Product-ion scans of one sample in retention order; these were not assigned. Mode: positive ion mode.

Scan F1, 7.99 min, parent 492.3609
[
89.0604, 206
124.0797, 91
133.0851, 387
144.0760, 62
177.1095, 182
221.1385, 59
403.2032, 59
489.3649, 999
489.8216, 97
490.3669, 211
]

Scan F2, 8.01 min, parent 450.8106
[
89.0592, 614
102.0667, 177
133.0847, 999
144.0747, 221
177.1107, 525
251.0795, 206
337.1635, 173
359.1790, 610
359.6833, 166
437.2310, 232
]

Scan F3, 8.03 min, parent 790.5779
[
89.0591, 333
131.0684, 53
133.0840, 999
134.0880, 72
177.1097, 527
221.1349, 119
265.1613, 59
591.3503, 454
592.3535, 149
790.5776, 414
]

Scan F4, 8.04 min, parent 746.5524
[
89.0591, 342
133.0841, 999
134.0872, 75
177.1097, 515
221.1354, 126
265.1604, 56
503.2986, 49
547.3248, 538
548.3281, 148
746.5524, 356
]

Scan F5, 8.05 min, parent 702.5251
[
89.0589, 384
133.0838, 999
134.0872, 71
177.1093, 487
221.1344, 112
265.1604, 47
459.2723, 50
503.2981, 538
504.3017, 140
702.5252, 261
]

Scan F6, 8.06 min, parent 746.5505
[
89.0587, 360
133.0836, 999
134.0872, 69
177.1092, 501
221.1353, 112
265.1592, 52
503.2980, 57
547.3231, 430
548.3271, 122
746.5511, 287
]

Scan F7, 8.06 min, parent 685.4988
[
89.0589, 419
131.0686, 41
133.0837, 999
134.0870, 68
177.1093, 417
221.1340, 82
362.2256, 70
459.2707, 62
503.2981, 169
504.3004, 51
]

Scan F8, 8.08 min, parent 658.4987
[
89.0588, 430
133.0836, 999
134.0871, 66
177.1089, 465
178.1124, 40
221.1341, 102
415.2461, 52
459.2720, 521
460.2752, 111
658.4986, 146
]

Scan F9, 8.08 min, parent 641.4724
[
89.0588, 485
131.0673, 35
133.0835, 999
134.0870, 72
177.1089, 415
178.1127, 40
221.1340, 69
340.2118, 43
415.2454, 71
459.2712, 168
]

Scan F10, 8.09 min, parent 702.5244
[
89.0588, 390
133.0835, 999
134.0878, 84
177.1091, 481
221.1346, 89
265.1587, 52
459.2713, 75
503.2977, 438
504.3005, 123
702.5250, 205
]

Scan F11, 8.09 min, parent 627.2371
[
89.0590, 23
113.1304, 28
117.0888, 23
157.1561, 90
201.1814, 22
245.2073, 78
300.0567, 27
301.0544, 79
302.0546, 23
627.2369, 999
]

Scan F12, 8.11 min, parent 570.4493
[
89.0589, 418
133.0838, 999
134.0871, 73
177.1093, 451
221.1349, 78
283.1709, 60
327.1953, 80
371.2216, 667
372.2253, 127
570.4498, 45
]

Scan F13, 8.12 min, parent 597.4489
[
89.0589, 502
117.0894, 46
124.0781, 53
133.0835, 999
134.0863, 95
146.0914, 64
177.1095, 366
221.1360, 96
371.2226, 182
415.2450, 80
]

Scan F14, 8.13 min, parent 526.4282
[
89.0597, 517
90.0636, 35
133.0848, 999
134.0887, 70
177.1111, 334
221.1369, 47
239.1465, 61
283.1736, 82
327.1989, 537
328.2024, 91
]

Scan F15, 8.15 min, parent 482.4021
[
89.0598, 537
90.0626, 37
133.0851, 999
134.0887, 78
151.0942, 35
177.1112, 310
195.1222, 89
239.1479, 112
283.1728, 659
284.1772, 93
]

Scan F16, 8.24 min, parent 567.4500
[
89.0610, 999
102.0685, 120
124.0820, 129
133.0867, 716
144.0778, 278
166.0905, 154
177.1135, 443
201.1852, 199
221.1390, 123
259.2283, 144
]

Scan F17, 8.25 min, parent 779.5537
[
779.5536, 999
]

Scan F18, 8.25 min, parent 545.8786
[
89.0608, 483
102.0688, 116
124.0819, 173
133.0867, 999
144.0774, 374
155.1009, 137
166.0904, 211
177.1130, 489
221.1390, 160
525.2904, 121
]

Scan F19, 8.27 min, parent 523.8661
[
89.0608, 613
102.0682, 133
124.0814, 166
133.0866, 999
144.0778, 363
166.0913, 174
177.1138, 507
221.1392, 147
333.1913, 123
481.2643, 92
]

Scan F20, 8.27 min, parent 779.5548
[
779.2685, 15
779.5547, 999
]

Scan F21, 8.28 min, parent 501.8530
[
89.0609, 469
102.0686, 136
124.0816, 159
133.0866, 999
144.0778, 334
166.0915, 158
177.1134, 502
221.1399, 154
403.2108, 110
481.2664, 138
]

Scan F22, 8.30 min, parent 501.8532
[
89.0611, 491
102.0684, 132
133.0869, 999
144.0778, 328
166.0913, 192
177.1129, 469
221.1393, 171
289.1630, 128
333.1903, 191
481.2668, 169
]

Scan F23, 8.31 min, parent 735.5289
[
735.5292, 999
]

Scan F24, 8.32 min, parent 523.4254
[
71.0872, 553
85.1026, 519
89.0621, 341
103.0766, 470
113.1338, 458
141.1651, 267
157.1602, 999
185.1923, 285
215.2031, 837
273.2450, 290
]

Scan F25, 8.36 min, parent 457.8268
[
89.0615, 620
133.0870, 671
177.1121, 669
289.1657, 629
333.1895, 999
375.2073, 277
377.2165, 667
419.2294, 298
421.2402, 333
455.3388, 727
]

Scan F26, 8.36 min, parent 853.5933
[
89.0610, 17
133.0868, 44
134.0905, 9
177.1133, 21
636.3934, 10
637.3927, 8
849.6412, 12
850.6436, 16
853.5938, 999
]

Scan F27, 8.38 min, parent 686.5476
[
89.0611, 191
113.1336, 286
117.0921, 180
133.0871, 153
157.1601, 999
175.1344, 172
201.1862, 281
245.2130, 917
303.2553, 196
686.5469, 169
]

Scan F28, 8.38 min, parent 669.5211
[
71.0872, 172
89.0615, 261
113.1333, 330
117.0920, 222
133.0871, 304
157.1600, 999
158.1652, 130
175.1342, 148
201.1859, 202
245.2135, 530
]

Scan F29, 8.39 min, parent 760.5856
[
89.0611, 353
131.0717, 44
133.0869, 999
134.0903, 68
177.1136, 500
221.1399, 129
265.1670, 54
547.3373, 515
548.3406, 161
760.5843, 320
]

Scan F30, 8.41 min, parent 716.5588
[
89.0611, 384
133.0870, 999
134.0902, 73
177.1136, 526
178.1173, 53
221.1402, 118
459.2846, 49
503.3109, 577
504.3148, 161
716.5584, 270
]

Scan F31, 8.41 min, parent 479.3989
[
71.0880, 124
85.1026, 427
87.0454, 97
89.0609, 999
131.1062, 129
141.1649, 91
147.1025, 146
185.1908, 92
229.2188, 203
287.2608, 160
]

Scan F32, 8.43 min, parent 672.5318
[
89.0611, 380
133.0871, 999
134.0906, 81
177.1138, 469
185.1922, 51
221.1402, 107
415.2580, 53
459.2843, 540
460.2884, 131
672.5318, 166
]

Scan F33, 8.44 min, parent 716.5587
[
89.0613, 402
131.0719, 65
133.0868, 999
134.0906, 67
177.1131, 504
221.1409, 138
459.2860, 93
503.3121, 425
504.3132, 116
716.5578, 227
]

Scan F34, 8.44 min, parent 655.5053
[
89.0612, 520
133.0870, 999
134.0907, 74
177.1136, 376
178.1187, 34
221.1405, 75
347.2321, 64
415.2576, 66
459.2839, 155
460.2899, 48
]

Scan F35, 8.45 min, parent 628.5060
[
89.0611, 558
133.0872, 999
134.0905, 70
177.1137, 411
201.1873, 87
221.1399, 87
259.2292, 71
415.2580, 533
416.2615, 119
628.5057, 89
]

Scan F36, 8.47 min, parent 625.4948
[
89.0611, 253
133.0871, 214
177.1132, 106
201.1869, 105
259.2291, 73
415.2577, 97
477.9938, 53
540.0115, 111
622.0345, 999
623.0372, 248
]

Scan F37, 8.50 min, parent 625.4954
[
89.0612, 165
131.1083, 46
177.1142, 44
201.1867, 75
229.2189, 45
259.2290, 57
477.9949, 46
540.0112, 117
622.0352, 999
623.0380, 254
]

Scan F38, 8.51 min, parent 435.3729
[
71.0878, 266
85.1029, 999
87.0462, 156
89.0617, 773
99.1181, 194
113.1334, 133
117.0921, 181
133.0874, 491
169.1972, 425
239.1519, 227
]

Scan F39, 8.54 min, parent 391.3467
[
71.0874, 162
85.1032, 423
87.0460, 165
89.0614, 999
97.1028, 91
111.1183, 81
133.0881, 142
147.1032, 87
169.1974, 96
195.1256, 182
]

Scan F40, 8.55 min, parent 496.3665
[
89.0615, 781
102.0697, 338
124.0829, 286
133.0869, 999
177.1148, 456
283.1792, 210
333.1923, 430
377.2188, 300
493.3276, 609
493.8263, 465
]

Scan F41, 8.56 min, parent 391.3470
[
71.0877, 254
85.1029, 399
87.0460, 159
89.0614, 999
97.1020, 102
99.1177, 58
133.0868, 60
147.1034, 73
169.1971, 68
195.1248, 56
]

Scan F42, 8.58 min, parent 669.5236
[
85.1023, 408
89.0615, 999
113.1349, 265
117.0928, 464
133.0881, 861
169.1969, 747
177.1141, 801
213.2240, 449
257.2510, 478
301.2777, 255
]

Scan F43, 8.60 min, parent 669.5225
[
85.1026, 412
89.0613, 999
113.1346, 250
117.0931, 574
133.0878, 844
169.1965, 613
177.1130, 780
213.2235, 381
257.2494, 702
301.2777, 370
]

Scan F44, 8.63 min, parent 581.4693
[
71.0875, 375
85.1030, 657
89.0612, 999
113.1339, 456
117.0924, 508
133.0873, 673
169.1972, 615
177.1146, 467
213.2231, 398
333.1916, 397
]

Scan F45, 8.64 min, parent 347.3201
[
71.0879, 703
85.0689, 61
85.1030, 999
86.1069, 65
97.1030, 97
99.1191, 129
103.0775, 165
113.1338, 167
127.1499, 70
169.1968, 153
]

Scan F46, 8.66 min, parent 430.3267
[
73.0309, 237
80.0567, 173
89.0616, 631
102.0688, 389
124.0824, 364
133.0876, 999
177.1144, 299
427.2858, 223
427.3459, 137
427.7876, 280
]

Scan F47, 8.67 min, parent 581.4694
[
85.1026, 706
89.0613, 999
113.1336, 279
117.0928, 466
133.0878, 730
169.1974, 797
177.1142, 577
213.2237, 440
333.1921, 377
377.2204, 321
]

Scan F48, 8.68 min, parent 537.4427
[
71.0876, 175
85.1030, 417
89.0615, 999
117.0930, 128
131.1075, 170
133.0870, 184
169.1974, 223
177.1143, 545
257.2499, 164
333.1934, 138
]

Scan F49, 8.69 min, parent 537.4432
[
71.0875, 220
85.1030, 494
89.0614, 999
117.0922, 148
133.0874, 212
169.1969, 228
177.1143, 519
257.2504, 207
333.1927, 255
377.2192, 176
]

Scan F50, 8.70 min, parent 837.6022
[
837.6019, 999
]

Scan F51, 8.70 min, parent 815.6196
[
85.1029, 392
89.0613, 901
113.1339, 295
117.0926, 680
133.0875, 999
169.1971, 840
177.1140, 879
213.2235, 551
257.2503, 720
301.2773, 427
]

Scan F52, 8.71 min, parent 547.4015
[
89.0613, 522
102.0689, 448
124.0826, 351
133.0874, 999
146.0965, 202
177.1142, 384
333.1938, 161
377.2187, 187
544.3611, 307
544.8629, 248
]

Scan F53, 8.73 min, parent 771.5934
[
85.1030, 450
89.0614, 955
113.1341, 314
117.0925, 657
133.0876, 999
169.1973, 956
177.1146, 961
213.2240, 579
257.2509, 759
301.2777, 430
]

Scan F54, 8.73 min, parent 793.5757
[
793.5759, 999
]

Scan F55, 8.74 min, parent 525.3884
[
73.0308, 139
80.0561, 167
87.0454, 143
89.0614, 648
102.0691, 409
124.0822, 366
133.0875, 999
146.0961, 156
177.1143, 411
522.3474, 125
]

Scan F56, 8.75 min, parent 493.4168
[
71.0877, 438
85.1029, 999
89.0615, 701
99.1185, 262
113.1345, 274
117.0930, 253
127.1495, 203
133.0876, 289
169.1975, 661
213.2238, 290
]

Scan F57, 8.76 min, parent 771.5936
[
85.1030, 436
89.0614, 999
117.0927, 679
133.0876, 969
169.1970, 895
177.1141, 923
213.2245, 582
240.2359, 494
257.2509, 693
301.2783, 420
]

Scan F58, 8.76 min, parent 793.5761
[
793.5765, 999
]

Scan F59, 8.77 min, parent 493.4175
[
71.0878, 388
85.1031, 999
89.0616, 721
99.1189, 280
113.1345, 278
117.0925, 249
127.1499, 182
133.0879, 333
169.1978, 745
213.2251, 309
]

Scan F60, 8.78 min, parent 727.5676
[
85.1032, 485
89.0615, 960
113.1345, 339
117.0927, 634
133.0877, 918
169.1974, 999
177.1144, 894
213.2243, 623
257.2508, 644
301.2776, 401
]

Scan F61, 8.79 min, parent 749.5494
[
749.5497, 999
]

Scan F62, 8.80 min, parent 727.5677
[
85.1031, 514
89.0617, 999
113.1343, 327
117.0929, 579
133.0880, 840
169.1974, 809
177.1148, 753
213.2245, 506
257.2513, 491
301.2783, 328
]

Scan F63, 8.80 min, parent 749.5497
[
749.5499, 999
]

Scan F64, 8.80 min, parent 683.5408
[
85.1031, 483
89.0615, 999
113.1342, 296
117.0927, 507
133.0879, 675
169.1977, 770
177.1147, 865
213.2240, 486
257.2511, 679
301.2780, 242
]

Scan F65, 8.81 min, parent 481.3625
[
73.0306, 145
80.0568, 197
87.0463, 126
89.0619, 658
102.0696, 309
124.0824, 357
133.0877, 999
146.0962, 144
177.1146, 354
478.8247, 73
]

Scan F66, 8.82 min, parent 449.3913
[
71.0882, 176
85.1033, 348
87.0463, 148
89.0617, 999
97.1029, 103
99.1188, 67
131.1087, 108
147.1043, 132
169.1975, 111
257.2512, 89
]

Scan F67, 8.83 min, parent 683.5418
[
85.1033, 490
89.0618, 999
113.1345, 299
117.0931, 479
133.0880, 685
169.1978, 835
177.1150, 937
213.2246, 473
257.2513, 628
301.2783, 286
]

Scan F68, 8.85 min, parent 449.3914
[
71.0877, 224
85.1034, 353
87.0461, 178
89.0617, 999
97.1033, 111
113.1343, 77
131.1085, 119
147.1037, 111
169.1982, 97
257.2521, 77
]

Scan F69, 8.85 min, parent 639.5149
[
85.1033, 665
89.0618, 939
113.1347, 417
117.0930, 576
133.0882, 735
169.1978, 999
177.1150, 555
213.2249, 631
257.2516, 330
301.2787, 359
]

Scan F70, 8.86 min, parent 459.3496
[
73.0307, 141
80.0569, 153
87.0462, 143
89.0619, 623
102.0695, 314
124.0823, 261
133.0880, 999
146.0959, 107
177.1149, 315
456.3110, 110
]

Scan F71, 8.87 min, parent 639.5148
[
85.1033, 649
89.0618, 968
113.1345, 374
117.0930, 538
133.0880, 724
169.1980, 999
177.1151, 573
213.2247, 588
257.2517, 305
301.2788, 339
]

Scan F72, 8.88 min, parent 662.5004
[
661.4979, 999
661.8407, 11
661.9305, 5
662.2256, 11
662.5011, 410
662.8409, 6
]

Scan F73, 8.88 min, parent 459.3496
[
80.0569, 195
87.0456, 179
89.0619, 808
102.0693, 380
124.0826, 282
133.0882, 999
177.1159, 281
456.3097, 623
456.8122, 443
457.3136, 171
]

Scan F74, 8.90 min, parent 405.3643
[
59.0535, 95
71.0880, 496
85.1030, 999
99.1188, 158
103.0776, 236
113.1342, 200
127.1497, 117
169.1978, 470
213.2247, 133
271.2674, 122
]

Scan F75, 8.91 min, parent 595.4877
[
71.0879, 155
85.1032, 405
89.0617, 999
117.0930, 190
131.1087, 219
133.0880, 191
169.1980, 359
177.1148, 675
213.2245, 172
257.2515, 379
]

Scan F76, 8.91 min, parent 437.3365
[
73.0309, 152
80.0563, 222
89.0621, 734
102.0694, 278
124.0836, 212
133.0881, 999
146.0974, 103
177.1160, 320
434.2940, 125
434.7987, 126
]

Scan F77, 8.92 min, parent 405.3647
[
71.0880, 524
85.1033, 999
87.0832, 87
97.1036, 75
99.1187, 187
103.0775, 281
113.1347, 194
127.1503, 125
169.1981, 363
213.2253, 126
]

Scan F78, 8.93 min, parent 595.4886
[
85.1033, 427
89.0618, 999
113.1347, 180
117.0930, 178
131.1086, 219
133.0881, 209
169.1980, 391
177.1152, 760
213.2250, 192
257.2518, 453
]

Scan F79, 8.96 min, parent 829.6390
[
85.1033, 408
89.0619, 899
113.1345, 337
117.0932, 746
133.0882, 999
169.1982, 959
177.1153, 967
213.2251, 706
257.2519, 917
301.2788, 547
]

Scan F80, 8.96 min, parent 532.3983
[
80.0566, 167
87.0464, 105
89.0622, 523
102.0698, 409
124.0830, 362
133.0880, 999
146.0964, 152
177.1154, 428
529.4167, 429
530.4193, 204
]

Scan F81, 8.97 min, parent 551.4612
[
71.0880, 310
85.1032, 743
89.0619, 604
99.1189, 278
113.1345, 345
117.0929, 340
133.0880, 359
169.1980, 999
213.2249, 537
301.2789, 267
]

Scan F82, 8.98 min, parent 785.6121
[
85.1035, 417
89.0619, 899
113.1345, 320
117.0931, 689
133.0881, 879
169.1978, 999
177.1150, 886
213.2246, 695
257.2517, 802
301.2789, 548
]

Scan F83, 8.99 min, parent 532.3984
[
73.0308, 31
80.0569, 41
89.0616, 143
102.0698, 97
124.0831, 94
133.0883, 262
146.0960, 49
177.1150, 104
529.4166, 999
530.4203, 454
]

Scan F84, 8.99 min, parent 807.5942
[
807.5951, 999
]

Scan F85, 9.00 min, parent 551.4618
[
71.0881, 353
85.1034, 841
89.0618, 649
99.1189, 328
113.1347, 391
117.0929, 319
127.1508, 254
133.0882, 325
169.1980, 999
213.2250, 507
]

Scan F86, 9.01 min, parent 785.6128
[
85.1034, 491
89.0618, 943
113.1346, 335
117.0931, 670
133.0882, 867
169.1980, 999
177.1152, 837
213.2249, 671
257.2518, 750
301.2788, 502
]

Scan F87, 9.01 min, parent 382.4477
[
212.2410, 12
214.2568, 124
215.2597, 18
382.4479, 999
]

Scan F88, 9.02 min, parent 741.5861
[
85.1037, 466
89.0619, 999
113.1347, 312
117.0933, 538
133.0883, 660
169.1983, 852
177.1155, 875
213.2252, 555
257.2522, 798
301.2794, 359
]

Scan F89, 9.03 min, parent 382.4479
[
212.2414, 10
214.2569, 112
215.2603, 16
382.4481, 999
]

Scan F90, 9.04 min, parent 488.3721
[
73.0308, 124
80.0563, 174
85.1025, 80
87.0461, 87
89.0619, 591
102.0695, 346
124.0833, 285
133.0881, 999
146.0971, 121
177.1149, 400
]

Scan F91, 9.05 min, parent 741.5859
[
85.1034, 454
89.0619, 999
113.1346, 335
117.0933, 549
133.0882, 691
169.1981, 941
177.1152, 944
213.2254, 584
257.2523, 846
301.2794, 385
]

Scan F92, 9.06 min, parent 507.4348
[
71.0879, 153
85.1033, 319
87.0464, 160
89.0619, 999
97.1033, 100
131.1090, 189
147.1041, 198
169.1984, 185
257.2515, 222
315.2948, 187
]

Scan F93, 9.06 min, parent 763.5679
[
763.5685, 999
]

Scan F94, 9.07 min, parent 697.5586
[
85.1034, 511
89.0619, 727
113.1345, 325
117.0932, 541
133.0883, 629
169.1981, 999
177.1153, 477
213.2251, 700
257.2521, 432
301.2791, 519
]

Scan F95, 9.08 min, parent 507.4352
[
71.0880, 170
85.1036, 333
87.0462, 145
89.0619, 999
97.1033, 87
131.1092, 170
147.1040, 156
169.1982, 138
257.2519, 156
315.2942, 125
]

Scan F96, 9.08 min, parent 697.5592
[
85.1036, 445
89.0620, 699
113.1345, 323
117.0932, 463
133.0883, 585
169.1982, 999
177.1154, 459
213.2252, 656
257.2523, 385
301.2793, 488
]

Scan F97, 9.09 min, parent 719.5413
[
719.5419, 999
719.8997, 6
]

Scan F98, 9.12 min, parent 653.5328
[
85.1036, 388
89.0619, 999
113.1348, 181
117.0933, 295
131.1091, 248
133.0883, 191
169.1982, 493
177.1156, 768
213.2252, 283
257.2523, 731
]

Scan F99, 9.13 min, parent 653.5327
[
85.1036, 382
89.0620, 999
113.1350, 182
117.0934, 262
131.1091, 237
133.0885, 212
169.1981, 481
177.1154, 767
213.2253, 260
257.2520, 685
]

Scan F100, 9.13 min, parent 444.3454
[
58.0453, 85
73.0308, 117
80.0570, 99
85.1031, 77
87.0467, 111
89.0621, 678
102.0697, 192
124.0834, 202
133.0884, 999
177.1154, 370
]

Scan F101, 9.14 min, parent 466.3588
[
71.0881, 405
85.1031, 999
89.0613, 237
99.1192, 230
103.0780, 295
113.1341, 228
117.0936, 224
133.0882, 320
169.1982, 532
213.2236, 238
]

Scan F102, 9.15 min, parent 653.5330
[
85.1035, 420
89.0621, 999
113.1349, 205
117.0935, 220
131.1092, 237
133.0885, 211
169.1984, 461
177.1156, 747
213.2255, 230
257.2526, 616
]

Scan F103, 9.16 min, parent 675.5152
[
675.5158, 999
675.8621, 13
675.9526, 7
]

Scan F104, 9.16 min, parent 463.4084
[
71.0881, 397
85.1035, 999
87.0830, 178
99.1192, 238
103.0779, 373
113.1347, 313
127.1507, 205
169.1985, 779
213.2255, 348
271.2683, 340
]

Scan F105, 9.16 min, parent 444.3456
[
73.0305, 142
80.0569, 101
85.1035, 79
87.0470, 108
89.0621, 675
102.0695, 250
124.0832, 158
133.0883, 999
134.0922, 66
177.1155, 389
]

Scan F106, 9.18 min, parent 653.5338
[
85.1037, 404
89.0622, 999
113.1349, 198
117.0936, 207
131.1093, 225
133.0885, 212
169.1985, 468
177.1157, 747
213.2256, 219
257.2528, 590
]

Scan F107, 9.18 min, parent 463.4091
[
71.0881, 455
85.1036, 999
87.0830, 143
99.1194, 257
103.0779, 355
113.1349, 318
127.1508, 202
169.1986, 720
213.2261, 264
271.2692, 267
]

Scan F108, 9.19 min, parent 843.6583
[
85.1036, 357
89.0621, 785
113.1348, 306
117.0935, 685
133.0886, 803
169.1985, 999
177.1158, 790
213.2256, 747
257.2527, 893
301.2796, 644
]

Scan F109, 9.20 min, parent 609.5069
[
85.1037, 488
89.0623, 410
99.1193, 242
113.1351, 313
117.0937, 298
127.1509, 210
133.0887, 247
169.1987, 999
213.2258, 632
301.2800, 383
]

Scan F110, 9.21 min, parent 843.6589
[
85.1039, 383
89.0622, 838
113.1350, 332
117.0936, 676
133.0888, 832
169.1987, 999
177.1159, 772
213.2260, 713
257.2531, 840
301.2802, 596
]

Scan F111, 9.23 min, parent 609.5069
[
71.0882, 273
85.1037, 627
89.0622, 480
99.1192, 284
113.1349, 333
117.0935, 308
133.0888, 271
169.1986, 999
213.2259, 602
301.2801, 351
]

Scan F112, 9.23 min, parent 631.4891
[
631.4898, 999
631.8242, 15
631.9126, 9
]

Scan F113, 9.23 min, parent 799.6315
[
85.1037, 361
89.0622, 800
113.1350, 280
117.0937, 551
133.0888, 594
169.1986, 910
177.1158, 794
213.2257, 603
257.2529, 999
301.2802, 454
]

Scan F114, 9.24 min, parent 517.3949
[
80.0572, 114
85.1041, 79
87.0468, 97
89.0623, 574
102.0698, 296
124.0835, 324
133.0889, 999
146.0972, 145
155.1035, 95
177.1159, 400
]

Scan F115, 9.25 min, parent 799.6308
[
85.1036, 424
89.0622, 936
113.1351, 321
117.0935, 564
133.0886, 630
169.1986, 902
177.1157, 847
213.2257, 636
257.2528, 999
301.2800, 456
]

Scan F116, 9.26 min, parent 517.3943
[
73.0311, 116
80.0578, 168
87.0465, 91
89.0620, 531
102.0701, 316
124.0837, 315
133.0885, 999
134.0909, 80
146.0967, 126
177.1157, 385
]

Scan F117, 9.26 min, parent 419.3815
[
59.0541, 96
71.0884, 411
85.1039, 999
87.0460, 136
89.0618, 614
97.1037, 186
99.1188, 119
111.1193, 118
113.1353, 108
117.0941, 279
]

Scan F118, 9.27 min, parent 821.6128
[
821.6135, 999
]

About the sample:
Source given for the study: food metagenome
Mass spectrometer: maXis
Preparation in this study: Standard ethanol extraction of liquid foods; C18 reversed-phase UHPLC on a Bruker maXis Impact, positive polarity data-dependent MS/MS.
Sample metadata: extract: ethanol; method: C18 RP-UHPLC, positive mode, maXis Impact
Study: GFOP - Food - Plate8 normalLQ
Repository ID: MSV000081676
